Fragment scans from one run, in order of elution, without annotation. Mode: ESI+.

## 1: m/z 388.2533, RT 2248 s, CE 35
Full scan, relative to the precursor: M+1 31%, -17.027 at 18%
[371.1809 / 999]

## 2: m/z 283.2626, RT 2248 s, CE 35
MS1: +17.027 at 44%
[80.8921 / 67, 95.0164 / 215, 109.0503 / 135, 111.0370 / 69, 120.9853 / 107, 123.1500 / 60, 135.0852 / 152, 149.1236 / 169, 151.1049 / 80, 163.1066 / 72, 213.1287 / 67, 247.2949 / 554, 265.2687 / 999, 266.9841 / 90]

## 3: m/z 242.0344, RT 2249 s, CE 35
[95.0797 / 54, 108.9340 / 85, 110.8537 / 26, 121.0668 / 80, 123.1367 / 90, 148.9523 / 118, 200.8927 / 999, 205.1351 / 102, 206.2634 / 46, 206.9418 / 35, 213.8356 / 37, 218.9826 / 33, 223.2103 / 326, 224.2693 / 330]

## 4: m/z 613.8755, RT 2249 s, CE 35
[297.0543 / 180, 357.3159 / 164, 392.0172 / 148, 484.0621 / 854, 521.9160 / 228, 535.5831 / 564, 567.4051 / 212, 583.6006 / 466, 594.8998 / 999, 597.5977 / 196, 601.4727 / 529, 604.9141 / 488]

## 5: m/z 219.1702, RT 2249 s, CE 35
[173.0835 / 69, 174.0711 / 999, 190.9890 / 23, 201.0348 / 68, 203.1789 / 22]

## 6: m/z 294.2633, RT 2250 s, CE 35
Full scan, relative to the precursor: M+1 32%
[231.2006 / 22, 249.0740 / 999, 275.9321 / 41, 277.0589 / 29]

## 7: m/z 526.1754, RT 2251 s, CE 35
[275.1180 / 107, 414.8137 / 162, 428.2708 / 121, 440.9978 / 92, 456.2600 / 128, 463.0778 / 407, 467.7701 / 151, 496.9672 / 141, 507.9625 / 999, 513.7433 / 121]

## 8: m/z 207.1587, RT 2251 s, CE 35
[88.9575 / 263, 118.9168 / 22, 133.0110 / 513, 144.9927 / 321, 150.9752 / 999, 163.0725 / 28, 165.9874 / 26, 189.1097 / 87]

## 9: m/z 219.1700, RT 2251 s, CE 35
[173.9774 / 999, 201.1232 / 48]

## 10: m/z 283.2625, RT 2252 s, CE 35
[95.0401 / 151, 97.0870 / 70, 108.9938 / 131, 111.0796 / 65, 123.0394 / 52, 135.0393 / 121, 149.0409 / 99, 163.0800 / 91, 176.9952 / 75, 181.1685 / 52, 225.0100 / 60, 237.1223 / 54, 247.2196 / 467, 265.2696 / 999]

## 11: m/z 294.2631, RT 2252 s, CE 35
[231.0378 / 20, 249.0685 / 999, 276.0204 / 35]

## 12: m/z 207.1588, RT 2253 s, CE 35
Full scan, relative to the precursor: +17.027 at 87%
[88.9810 / 209, 107.0107 / 21, 119.0366 / 24, 133.0754 / 540, 144.9635 / 233, 151.0857 / 999, 160.9578 / 21, 166.0126 / 27, 189.1457 / 65]

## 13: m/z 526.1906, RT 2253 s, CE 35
[415.2590 / 361, 428.8528 / 361, 440.2632 / 632, 451.6603 / 442, 467.3601 / 334, 480.2247 / 820, 500.7849 / 999, 511.3696 / 415]

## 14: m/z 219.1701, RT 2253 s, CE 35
[173.9816 / 999, 201.1006 / 43, 203.1244 / 25]

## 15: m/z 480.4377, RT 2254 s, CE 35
[220.7939 / 165, 355.3655 / 146, 389.9563 / 197, 398.8642 / 163, 416.8886 / 398, 423.0117 / 148, 438.9360 / 999, 444.0981 / 287, 444.8906 / 148, 451.1917 / 165, 455.1106 / 500, 462.0998 / 602, 462.7495 / 493, 467.9464 / 206]

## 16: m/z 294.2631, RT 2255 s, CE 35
[231.0201 / 29, 249.1450 / 999, 252.9576 / 34, 276.0584 / 23]

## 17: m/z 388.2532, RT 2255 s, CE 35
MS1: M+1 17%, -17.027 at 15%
[371.0349 / 46, 372.2792 / 999]

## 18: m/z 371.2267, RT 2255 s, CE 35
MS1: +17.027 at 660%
[133.0663 / 999, 177.1021 / 852, 195.1483 / 48, 220.9819 / 275, 239.1017 / 71, 265.1426 / 257, 283.2299 / 401, 309.0880 / 119, 324.9827 / 62, 327.3070 / 436, 329.9747 / 118, 335.1992 / 48, 353.1432 / 374, 355.0363 / 195]

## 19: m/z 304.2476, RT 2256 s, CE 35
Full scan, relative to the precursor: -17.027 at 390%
[183.1294 / 115, 202.0665 / 70, 226.2250 / 72, 227.1182 / 106, 240.8496 / 339, 244.1293 / 102, 258.0796 / 244, 258.9238 / 160, 262.7927 / 461, 263.7352 / 73, 269.0216 / 138, 280.7454 / 140, 286.0032 / 903, 286.9103 / 999]

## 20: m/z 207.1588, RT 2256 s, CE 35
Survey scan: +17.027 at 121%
[88.9520 / 197, 100.9426 / 27, 133.0205 / 556, 145.0510 / 320, 151.0011 / 999, 163.1410 / 24, 189.1117 / 82, 190.9287 / 23]

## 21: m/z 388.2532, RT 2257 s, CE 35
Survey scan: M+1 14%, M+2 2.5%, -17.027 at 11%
[372.2635 / 999]

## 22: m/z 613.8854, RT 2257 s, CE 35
[223.2715 / 148, 537.2384 / 126, 568.1930 / 664, 569.6242 / 150, 573.0982 / 383, 594.5778 / 220, 595.6423 / 999, 605.1747 / 126]

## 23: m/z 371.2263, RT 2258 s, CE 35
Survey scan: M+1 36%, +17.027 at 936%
[129.1122 / 48, 132.9561 / 999, 177.1082 / 521, 219.1978 / 36, 221.1799 / 123, 239.1034 / 41, 265.0889 / 122, 283.3105 / 234, 309.1692 / 106, 327.2771 / 262, 329.7328 / 44, 353.1028 / 182, 354.2565 / 41, 355.1756 / 225]

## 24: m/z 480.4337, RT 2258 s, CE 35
[316.9745 / 224, 391.1279 / 346, 391.9197 / 237, 417.3034 / 760, 422.0069 / 684, 423.0482 / 356, 426.8584 / 237, 436.1433 / 175, 443.9071 / 402, 445.2410 / 176, 457.3182 / 323, 462.3115 / 999, 463.3351 / 202, 470.8096 / 506]

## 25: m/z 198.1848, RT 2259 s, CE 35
[69.0107 / 468, 79.0403 / 246, 80.9807 / 413, 82.9461 / 869, 93.0257 / 450, 94.9813 / 526, 96.8951 / 999, 100.0592 / 327, 106.9635 / 620, 111.0256 / 319, 113.9695 / 317, 121.0951 / 542, 125.0319 / 231, 180.1324 / 258]

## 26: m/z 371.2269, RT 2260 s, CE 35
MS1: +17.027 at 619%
[131.0186 / 39, 133.0343 / 999, 177.0823 / 897, 185.1625 / 22, 220.9687 / 262, 239.2621 / 76, 265.0519 / 237, 283.2364 / 288, 288.9027 / 45, 327.1644 / 271, 329.8787 / 34, 336.7815 / 32, 353.0238 / 258, 355.0561 / 121]

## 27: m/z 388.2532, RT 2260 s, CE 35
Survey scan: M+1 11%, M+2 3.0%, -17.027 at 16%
[371.2710 / 59, 372.2252 / 999]

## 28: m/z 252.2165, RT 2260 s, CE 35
[151.0871 / 54, 175.0978 / 27, 207.0463 / 999, 210.9343 / 244, 224.1854 / 44, 228.7645 / 33, 234.1312 / 129, 235.0116 / 31]

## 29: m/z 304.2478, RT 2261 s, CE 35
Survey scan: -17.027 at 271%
[166.0191 / 85, 198.7967 / 70, 222.9133 / 65, 240.1839 / 73, 240.9992 / 201, 248.1083 / 67, 258.1026 / 254, 258.9909 / 244, 262.9422 / 612, 280.7985 / 151, 284.1360 / 108, 286.2349 / 999, 286.9744 / 634, 292.1626 / 52]

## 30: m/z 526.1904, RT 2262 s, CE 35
[211.0113 / 221, 312.0898 / 338, 412.2234 / 667, 427.8653 / 538, 431.3518 / 286, 454.8776 / 950, 488.5780 / 591, 489.8088 / 887, 497.0591 / 534, 507.0409 / 221, 508.0093 / 999, 509.4334 / 205, 510.6757 / 155]

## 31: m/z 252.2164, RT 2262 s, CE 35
[128.8274 / 26, 132.9691 / 31, 151.1180 / 50, 207.0587 / 999, 210.9358 / 148, 216.1929 / 21, 224.1969 / 29, 228.8756 / 38, 233.9187 / 146, 235.0598 / 21, 243.1476 / 33]

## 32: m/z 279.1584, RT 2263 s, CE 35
[149.0610 / 254, 167.0344 / 52, 201.0255 / 22, 202.1728 / 30, 204.1700 / 60, 204.8258 / 999, 221.2722 / 34, 233.0120 / 58, 237.0683 / 27, 237.8541 / 20, 243.2967 / 38, 261.2600 / 159]

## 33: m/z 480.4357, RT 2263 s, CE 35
[216.8599 / 203, 249.1402 / 250, 277.2051 / 139, 341.9323 / 134, 386.7556 / 280, 421.2010 / 721, 422.8638 / 132, 438.6776 / 87, 444.4815 / 252, 462.0865 / 999]

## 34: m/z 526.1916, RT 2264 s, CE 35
[281.7410 / 164, 311.8275 / 74, 353.2076 / 154, 421.0425 / 125, 444.4551 / 233, 466.8542 / 208, 479.8597 / 111, 500.4509 / 304, 507.7458 / 999]

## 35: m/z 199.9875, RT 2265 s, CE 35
[111.0678 / 29, 158.9564 / 999, 182.0858 / 42]

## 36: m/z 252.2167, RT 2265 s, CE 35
[151.0335 / 22, 175.9975 / 27, 207.0952 / 999, 210.9303 / 117, 224.2327 / 25, 228.9680 / 43, 234.1228 / 147, 235.0721 / 63, 236.1917 / 32]

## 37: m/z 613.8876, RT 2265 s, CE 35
[351.3437 / 159, 495.4579 / 127, 545.0483 / 127, 572.6011 / 148, 595.8863 / 445, 596.9995 / 615, 605.3535 / 999]

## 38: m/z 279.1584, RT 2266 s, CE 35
[149.0199 / 319, 151.1909 / 21, 166.9676 / 81, 203.1736 / 22, 204.8655 / 999, 223.1202 / 38, 232.9877 / 38, 234.9408 / 23, 238.0079 / 76, 243.0751 / 46, 261.0922 / 122, 261.9772 / 31]

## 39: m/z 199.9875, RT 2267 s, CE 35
[82.9891 / 28, 112.0270 / 23, 158.8305 / 999, 181.0572 / 29, 182.0239 / 37, 183.0654 / 22]

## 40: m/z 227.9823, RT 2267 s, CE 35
[181.9961 / 32, 186.8749 / 999, 209.1494 / 138, 210.1387 / 85, 211.0146 / 33]

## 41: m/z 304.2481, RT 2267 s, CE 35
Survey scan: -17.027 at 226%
[113.0244 / 35, 183.1682 / 96, 199.0297 / 175, 218.0059 / 43, 223.0744 / 57, 241.1412 / 492, 244.8732 / 43, 258.0197 / 70, 259.0537 / 186, 262.8402 / 647, 264.0013 / 171, 280.8612 / 115, 286.0204 / 386, 286.9426 / 999]

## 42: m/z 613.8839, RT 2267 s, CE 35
[356.1684 / 999, 567.1214 / 272]

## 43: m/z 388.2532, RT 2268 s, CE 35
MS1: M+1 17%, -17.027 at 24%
[370.5810 / 61, 371.2582 / 999]

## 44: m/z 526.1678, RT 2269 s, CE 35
[256.1033 / 172, 326.2064 / 108, 364.2116 / 266, 382.0463 / 180, 385.2162 / 182, 395.8468 / 225, 463.7518 / 130, 480.0569 / 999, 494.2392 / 215, 508.0888 / 256, 508.9383 / 590, 511.0876 / 88]

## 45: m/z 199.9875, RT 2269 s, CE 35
[82.9450 / 22, 97.0666 / 22, 158.8626 / 999, 182.0078 / 47]

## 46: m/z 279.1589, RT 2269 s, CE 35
[95.0723 / 25, 125.0355 / 27, 148.8904 / 240, 166.9981 / 144, 186.9241 / 23, 201.0659 / 23, 204.8354 / 999, 220.0401 / 26, 221.1440 / 51, 232.9411 / 22, 235.0849 / 30, 237.0733 / 57, 243.1337 / 65, 261.1597 / 153]

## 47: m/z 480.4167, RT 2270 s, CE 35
[326.3784 / 257, 381.0607 / 225, 405.8762 / 169, 420.9890 / 169, 429.7087 / 759, 433.6850 / 178, 437.1082 / 189, 438.9295 / 844, 444.7870 / 190, 450.1758 / 114, 451.8083 / 268, 456.9553 / 279, 462.2090 / 650, 463.1811 / 999]

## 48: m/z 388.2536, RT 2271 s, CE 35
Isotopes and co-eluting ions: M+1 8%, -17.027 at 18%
[370.2431 / 34, 371.2386 / 999]

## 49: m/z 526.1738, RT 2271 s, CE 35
[274.0224 / 166, 412.3380 / 229, 455.5473 / 165, 462.5087 / 177, 480.0540 / 838, 481.7598 / 316, 484.8283 / 558, 490.2800 / 187, 507.9385 / 999, 509.1098 / 196, 511.2912 / 198, 516.7264 / 111]

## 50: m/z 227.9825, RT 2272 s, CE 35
[186.9271 / 999, 191.1473 / 27, 209.0378 / 36, 210.1083 / 98, 211.0793 / 26]

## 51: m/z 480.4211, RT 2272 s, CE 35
[161.0045 / 103, 267.9540 / 163, 381.0661 / 354, 393.2833 / 579, 420.2001 / 379, 434.1162 / 521, 434.7988 / 209, 439.2681 / 141, 443.2986 / 939, 461.8797 / 999, 462.8820 / 190, 463.5672 / 263]

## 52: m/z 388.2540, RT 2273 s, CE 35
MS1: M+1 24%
[371.2700 / 999]

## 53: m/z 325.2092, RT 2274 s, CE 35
[268.1271 / 415, 269.2251 / 999, 278.9743 / 30, 280.0906 / 35, 307.1906 / 43]

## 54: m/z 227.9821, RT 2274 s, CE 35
[186.9417 / 999, 209.1693 / 58, 210.1002 / 64, 210.9080 / 35]

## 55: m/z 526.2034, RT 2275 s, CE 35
[255.9525 / 999, 302.0580 / 567, 447.4602 / 452, 462.9737 / 572, 464.2169 / 744, 479.5478 / 383, 481.4157 / 575, 482.8795 / 451, 508.0792 / 985]

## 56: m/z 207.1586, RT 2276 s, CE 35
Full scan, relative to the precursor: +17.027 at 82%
[88.9599 / 196, 133.0410 / 535, 145.0797 / 339, 151.0493 / 999, 189.1455 / 94]

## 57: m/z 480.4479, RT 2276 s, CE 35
[322.1623 / 200, 380.7862 / 150, 399.1910 / 307, 417.3233 / 182, 420.9780 / 326, 422.3929 / 200, 433.8360 / 398, 442.4062 / 148, 451.9919 / 110, 454.2742 / 345, 456.2171 / 256, 462.1802 / 999, 463.1740 / 270, 465.4097 / 110]

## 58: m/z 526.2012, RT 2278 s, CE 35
[230.1101 / 664, 298.2069 / 810, 406.4893 / 280, 411.9276 / 345, 424.9258 / 366, 479.8851 / 173, 490.2579 / 755, 502.2766 / 360, 507.8787 / 999, 509.3442 / 665, 510.7409 / 296]

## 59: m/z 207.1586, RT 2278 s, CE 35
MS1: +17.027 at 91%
[88.9889 / 197, 118.9728 / 22, 123.0045 / 26, 132.9166 / 448, 145.0582 / 329, 150.9598 / 999, 160.9175 / 32, 165.9118 / 24, 189.0927 / 79]

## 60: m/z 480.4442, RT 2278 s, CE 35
[219.1685 / 350, 292.2252 / 186, 306.2869 / 272, 325.2183 / 263, 334.2253 / 194, 373.1088 / 336, 393.1423 / 999, 411.1617 / 627, 426.4455 / 208, 434.4853 / 209, 438.9304 / 175, 444.5185 / 244, 462.1336 / 429, 463.1071 / 659]

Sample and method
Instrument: LTQ-FT (Thermo Fisher Scientific)
Run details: blank or medium control
Study: LC-MS analysis of parsley
